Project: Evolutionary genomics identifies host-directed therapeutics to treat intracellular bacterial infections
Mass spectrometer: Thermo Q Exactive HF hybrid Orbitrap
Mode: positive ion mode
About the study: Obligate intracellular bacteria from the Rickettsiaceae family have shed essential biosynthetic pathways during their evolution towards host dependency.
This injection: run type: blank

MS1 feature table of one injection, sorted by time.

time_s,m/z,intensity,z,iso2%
719,753.5685,2.3e5,-,-
719,760.5814,1.0e5,-,-
719,907.7723,9.8e4,-,-
719,402.0471,9.1e4,-,-
720,375.0282,9.0e4,-,-
720,666.4634,7.1e4,-,-
720,580.4941,2.8e5,-,-
720,900.8020,7.6e4,-,-
721,301.7958,2.3e5,-,-
721,557.4457,1.6e5,-,-
721,594.6014,1.5e5,-,-
721,780.5682,3.1e5,1,-
721,610.6246,1.8e5,-,-
721,922.8791,1.8e5,1,-
721,550.6286,1.2e5,-,-
721,477.3255,8.2e4,-,-
721,516.3329,7.4e4,-,-
722,374.3628,8.8e4,-,-
722,447.3465,7.3e4,-,-
722,645.4980,8.4e4,-,-
722,280.1754,8.0e4,-,-
722,492.4782,7.8e4,-,-
722,251.0467,7.7e4,-,-
722,767.5849,2.8e5,-,-
722,618.5822,1.8e5,-,-
722,801.7196,1.7e5,-,-
722,949.8974,1.4e5,-,-
722,879.7417,8.2e4,-,-
723,626.6469,1.3e5,-,-
723,331.1747,7.7e4,-,-
723,884.7722,7.5e4,-,-
723,584.4733,3.2e5,-,-
723,722.5275,1.2e5,-,-
723,945.8639,1.0e5,-,-
723,611.6278,8.4e4,-,-
724,989.9295,1.6e5,-,-
724,253.1545,9.9e4,-,-
724,784.5278,7.3e4,-,-
724,369.2311,7.2e4,-,-
724,800.7161,3.0e5,-,-
724,936.8935,2.5e5,1,-
724,372.3196,8.4e4,-,-
724,250.2569,8.1e4,-,-
724,438.2601,7.7e4,-,-
724,375.3579,7.1e4,-,-
725,611.5444,4.1e5,-,-
725,963.9129,2.1e5,-,-
725,1015.9443,1.2e5,-,-
725,855.7399,1.1e5,-,-
725,1014.9415,1.1e5,-,-
725,629.5033,9.7e4,-,-
725,988.9248,2.5e5,-,-
725,891.8192,1.7e5,-,-
725,598.5770,1.6e5,-,-
725,371.1626,9.8e4,-,-
725,1020.9890,8.4e4,-,-
725,667.6051,8.2e4,-,-
725,721.5777,7.8e4,-,-
725,500.3220,8.7e4,-,-
725,225.1791,7.5e4,-,-
726,962.9085,3.6e5,-,-
726,699.5957,3.0e5,-,-
726,307.1749,9.5e4,-,-
726,716.5523,8.2e4,-,-
726,723.5088,7.9e4,-,-
726,637.5599,1.8e5,-,-
726,821.7422,8.9e4,-,-
726,931.8505,7.9e4,-,-
727,680.7027,2.7e5,-,-
727,581.4971,1.2e5,-,-
727,340.2117,9.6e4,-,-
727,369.4285,7.9e4,-,-
727,596.5690,7.5e4,-,-
727,371.2569,9.6e4,-,-
727,290.2688,9.4e4,-,-
727,866.8146,9.1e4,-,-
727,562.4830,8.2e4,-,-
727,542.4262,7.8e4,-,-
728,822.7540,2.6e5,1,-
728,950.9095,2.4e5,1,-
728,930.8473,1.0e5,-,-
728,433.2992,9.3e4,-,-
728,853.7253,8.7e4,-,-
728,677.0001,7.9e4,-,-
728,436.3989,7.3e4,-,-
728,848.7699,4.1e5,-,-
728,660.5565,1.5e5,1,-
728,700.5992,1.5e5,-,-
728,862.7858,1.4e5,1,-
728,944.8622,1.1e5,-,-
728,616.4595,9.0e4,-,-
728,447.3466,8.4e4,-,-
728,273.2535,8.1e4,-,-
728,874.7858,3.9e5,-,-
728,786.7005,2.8e5,-,-
728,932.8638,2.6e5,1,-
728,820.7384,1.6e5,-,-
728,976.9241,1.4e5,1,-
728,236.2412,7.5e4,-,-
728,901.8037,7.3e4,-,-
729,301.7967,2.1e5,-,-
729,221.1173,1.9e5,-,-
729,836.7696,1.1e5,-,-
729,987.9144,9.3e4,-,-
729,902.8169,4.0e5,1,-
729,974.9100,1.8e5,1,-
729,919.8495,1.3e5,-,-
729,846.7544,1.3e5,-,-
729,972.8946,1.2e5,-,-
729,604.5384,9.9e4,-,-
729,632.5665,7.6e4,-,-
729,251.1852,7.5e4,-,-
730,890.8899,3.6e5,1,-
730,948.8924,2.2e5,-,-
730,920.8626,2.2e5,1,-
730,964.9251,2.0e5,1,-
730,647.4585,1.7e5,-,-
730,654.6784,1.3e5,-,-
730,990.9386,1.3e5,1,-
730,881.8341,1.2e5,-,-
730,453.3974,1.1e5,-,-
730,590.5509,1.0e5,-,-
730,959.8828,9.8e4,-,-
730,838.7852,8.2e4,-,-
730,849.7735,2.4e5,-,-
730,890.8173,2.2e5,-,-
730,824.7683,1.6e5,1,-
730,681.7061,1.6e5,-,-
730,892.8303,1.5e5,1,-
730,853.8027,1.1e5,-,-
730,900.8012,9.8e4,-,-
730,416.1099,8.7e4,-,-
730,428.3369,8.0e4,-,-
730,796.7381,7.5e4,-,-
730,645.4980,7.0e4,-,-
731,632.5979,4.5e5,-,-
731,582.5102,2.5e5,-,-
731,576.5348,9.7e4,-,-
731,452.3580,9.2e4,-,-
731,283.2824,8.6e4,-,-
731,562.5190,8.5e4,-,-
731,732.5494,7.6e4,-,-
731,301.7916,2.5e5,-,-
731,875.7891,2.0e5,-,-
731,476.4181,2.0e5,-,-
731,918.8462,1.9e5,-,-
731,640.6627,1.6e5,-,-
731,549.4886,1.3e5,-,-
731,614.5642,1.2e5,-,-
731,646.5765,1.0e5,-,-
731,454.3739,7.8e4,-,-
731,240.2280,7.8e4,-,-
731,295.2265,7.6e4,-,-
732,946.8792,4.1e5,1,-
732,575.5027,2.3e5,-,-
732,362.1937,1.6e5,-,-
732,958.8794,1.6e5,-,-
732,978.9411,1.4e5,1,-
732,894.8458,9.8e4,-,-
732,361.2350,8.2e4,-,-
732,316.2346,8.1e4,-,-
732,695.0107,8.0e4,-,-
732,375.3578,7.1e4,-,-
732,879.8196,3.6e5,-,-
732,934.8781,2.5e5,-,-
732,668.6939,1.7e5,-,-
732,355.2477,1.5e5,-,-
732,787.7041,1.5e5,-,-
732,713.4899,9.7e4,-,-
732,450.3580,9.3e4,-,-
732,736.0615,8.1e4,-,-
732,332.2904,7.4e4,-,-
732,324.2016,3.7e5,-,-
732,339.2892,3.1e5,1,-
732,419.3514,2.2e5,-,-
732,852.7984,2.2e5,-,-
732,864.8004,1.6e5,1,-
732,539.5423,1.1e5,-,-
732,664.9462,1.0e5,-,-
732,280.1754,1.0e5,-,-
732,357.1469,9.4e4,-,-
732,931.8501,8.9e4,-,-
732,599.5803,8.6e4,-,-
732,554.4625,8.2e4,-,-
732,372.2747,7.3e4,-,-
732,478.4091,7.1e4,-,-
733,633.6017,2.1e5,-,-
733,609.5279,8.1e4,-,-
733,310.3102,8.0e4,-,-
733,325.2485,1.7e5,-,-
733,369.3515,1.5e5,-,-
733,436.3990,9.4e4,-,-
733,1075.9149,9.2e4,-,-
733,561.4513,8.4e4,-,-
734,489.4097,1.9e5,-,-
734,585.5283,1.9e5,-,-
734,935.8822,1.8e5,-,-
734,327.2013,1.2e5,-,-
734,917.8295,1.1e5,-,-
734,973.8985,8.4e4,-,-
734,738.0583,8.1e4,-,-
734,333.3111,1.2e5,-,-
734,992.9538,9.4e4,-,-
734,518.3688,7.7e4,-,-
734,648.4629,7.2e4,-,-
735,312.2168,2.3e5,-,-
735,642.5943,1.1e5,-,-
735,616.4603,1.1e5,-,-
735,707.4917,7.7e4,-,-
735,658.5104,2.7e5,-,-
735,547.4719,1.2e5,-,-
735,619.5856,9.3e4,-,-
735,550.5109,4.4e5,-,-
735,529.4614,1.2e5,-,-
735,279.1590,1.1e5,-,-
735,474.3908,1.0e5,-,-
735,601.5191,8.1e4,-,-
735,420.3552,7.7e4,-,-
736,694.7185,3.0e5,1,-
736,651.5756,1.9e5,-,-
736,298.2740,1.7e5,-,-
736,531.4774,1.4e5,-,-
736,648.5572,1.3e5,-,-
736,688.5206,1.1e5,-,-
736,240.2281,1.0e5,-,-
736,634.5407,1.6e5,1,-
736,342.2469,1.5e5,-,-
736,550.6285,8.0e4,-,-
737,456.3684,1.4e5,-,-
737,577.4214,1.0e5,-,-
737,251.0467,9.3e4,-,-
737,644.5612,8.4e4,-,-
737,604.6030,7.8e4,-,-
737,650.5718,3.4e5,-,-
737,371.2571,1.0e5,-,-
737,427.3167,9.3e4,-,-
737,275.2329,8.4e4,-,-
737,284.2947,7.1e4,-,-
738,479.3926,3.8e5,-,-
738,452.3947,3.8e5,-,-
738,295.1904,1.2e5,-,-
738,477.3256,1.2e5,-,-
738,583.5128,1.2e5,-,-
738,494.4104,8.5e4,-,-
738,620.5611,7.7e4,-,-
738,1163.0879,7.6e4,-,-
738,778.5898,3.6e5,1,-
738,662.9483,3.0e5,1,-
738,301.7891,2.5e5,-,-
738,413.3374,2.0e5,-,-
738,383.3308,1.5e5,-,-
738,618.4650,1.3e5,-,-
738,540.4106,7.8e4,-,-
738,605.5492,2.2e5,1,-
738,280.2634,1.8e5,-,-
738,659.5136,1.0e5,-,-
738,567.5737,9.1e4,-,-
738,398.1868,8.4e4,-,-
738,492.4781,7.6e4,-,-
739,614.4838,3.7e5,-,-
739,231.1785,1.4e5,-,-
739,795.5879,1.2e5,-,-
739,735.0627,8.2e4,-,-
739,1389.1758,7.4e4,-,-
739,279.0933,7.1e4,-,-
739,613.5598,4.5e5,-,-
739,375.3579,9.5e4,-,-
739,273.2536,9.5e4,-,-
739,369.2310,8.8e4,-,-
739,465.3771,7.6e4,-,-
739,520.3499,7.3e4,-,-
739,366.3729,7.1e4,-,-
740,404.2643,1.6e5,-,-
740,522.4731,1.3e5,-,-
740,253.1547,1.2e5,-,-
740,289.2483,2.6e5,-,-
740,578.5219,1.8e5,-,-
740,445.3386,1.5e5,-,-
740,530.4432,1.2e5,-,-
740,480.3947,9.8e4,-,-
740,485.3878,9.3e4,-,-
740,563.4667,9.2e4,-,-
740,561.4521,8.3e4,-,-
740,677.0001,7.8e4,-,-
741,341.3049,2.8e5,1,-
741,379.2841,1.2e5,-,-
741,256.2634,1.1e5,-,-
741,635.5444,8.1e4,-,-
741,388.3420,7.6e4,-,-
741,282.2790,3.7e5,1,-
741,228.0689,1.7e5,-,-
741,442.3527,1.6e5,-,-
741,604.5666,1.5e5,-,-
741,455.3879,8.6e4,-,-
741,473.4144,8.4e4,-,-
741,695.0107,7.6e4,-,-
742,666.5998,1.9e5,1,-
742,357.2413,1.9e5,-,-
742,226.2120,9.5e4,-,-
742,677.5386,7.1e4,-,-
742,556.4420,3.9e5,-,-
742,516.4271,1.7e5,-,-
742,663.5220,1.6e5,-,-
742,478.4466,1.6e5,-,-
742,441.3324,1.4e5,-,-
742,494.4417,1.3e5,-,-
742,343.2260,1.3e5,-,-
742,563.4059,1.3e5,-,-
742,614.4093,1.2e5,-,-
742,648.5913,1.2e5,-,-
742,433.2992,9.7e4,-,-
742,280.1755,8.8e4,-,-
742,600.4683,3.1e5,-,-
742,301.7949,2.1e5,-,-
742,620.5606,8.1e4,-,-
742,452.3222,7.0e4,-,-
743,529.4401,3.2e5,-,-
743,546.4861,7.9e4,-,-
743,432.2958,4.0e5,-,-
743,415.3167,2.1e5,-,-
743,486.4269,1.6e5,-,-
743,234.0972,1.5e5,-,-
743,596.5702,9.5e4,-,-
743,279.0933,8.4e4,-,-
743,1390.1792,8.2e4,-,-
743,416.1100,7.9e4,-,-
743,664.5252,7.3e4,-,-
744,331.0020,2.7e5,-,-
744,238.2124,1.4e5,-,-
744,408.2956,9.8e4,-,-
744,666.5668,7.6e4,-,-
744,316.2347,7.6e4,-,-
744,502.4225,3.1e5,-,-
745,364.2844,2.1e5,-,-
745,374.2537,1.4e5,-,-
745,502.3168,1.3e5,-,-
745,576.5071,1.1e5,-,-
745,495.4557,1.1e5,-,-
745,384.3472,1.0e5,-,-
745,864.8002,9.6e4,-,-
745,673.5296,9.1e4,-,-
745,327.2278,9.0e4,-,-
745,337.2368,7.3e4,-,-
745,315.2312,4.6e5,-,-
745,420.3195,1.9e5,-,-
745,485.4679,1.0e5,-,-
745,414.1130,7.9e4,-,-
745,343.2624,3.6e5,1,-
745,252.2280,2.3e5,-,-
745,401.3009,2.1e5,-,-
745,521.4395,1.9e5,-,-
745,467.4244,1.3e5,-,-
745,450.4154,1.3e5,-,-
745,471.3721,1.1e5,-,-
745,562.5192,8.8e4,-,-
745,296.2199,8.4e4,-,-
745,406.3891,7.1e4,-,-
746,543.4557,1.1e5,-,-
746,330.0085,1.0e5,-,-
746,275.2330,9.1e4,-,-
746,252.9971,8.8e4,-,-
746,599.5806,8.8e4,-,-
746,262.0503,8.5e4,-,-
746,694.4957,8.4e4,-,-
746,629.5506,7.3e4,-,-
746,576.4179,2.6e5,-,-
746,672.5263,1.9e5,-,-
746,514.4949,1.1e5,-,-
746,332.3312,8.9e4,-,-
746,519.4969,8.4e4,-,-
746,436.3992,7.7e4,-,-
747,227.2062,3.0e5,-,-
747,463.3097,2.3e5,-,-
747,419.2834,2.1e5,-,-
747,702.5365,1.7e5,-,-
747,458.4204,1.3e5,-,-
747,277.1798,1.2e5,-,-
747,473.3732,1.2e5,-,-
747,648.4628,7.6e4,-,-
747,416.3736,7.0e4,-,-
747,241.2219,2.3e5,-,-
747,464.4312,1.8e5,-,-
747,412.3057,1.3e5,-,-
747,722.5098,1.0e5,-,-
748,641.5911,3.2e5,-,-
748,340.2118,1.3e5,-,-
748,619.5855,1.0e5,-,-
748,371.1628,9.5e4,-,-
748,496.3850,8.3e4,-,-
748,279.2320,7.7e4,-,-
748,437.2577,4.4e5,-,-
748,454.3737,7.4e4,-,-
748,399.3216,2.5e5,-,-
748,472.4114,2.3e5,-,-
748,412.2543,2.0e5,-,-
748,223.2169,1.4e5,-,-
748,631.6220,9.8e4,-,-
748,485.3877,7.9e4,-,-
749,665.5907,3.8e5,-,-
749,294.2063,2.4e5,-,-
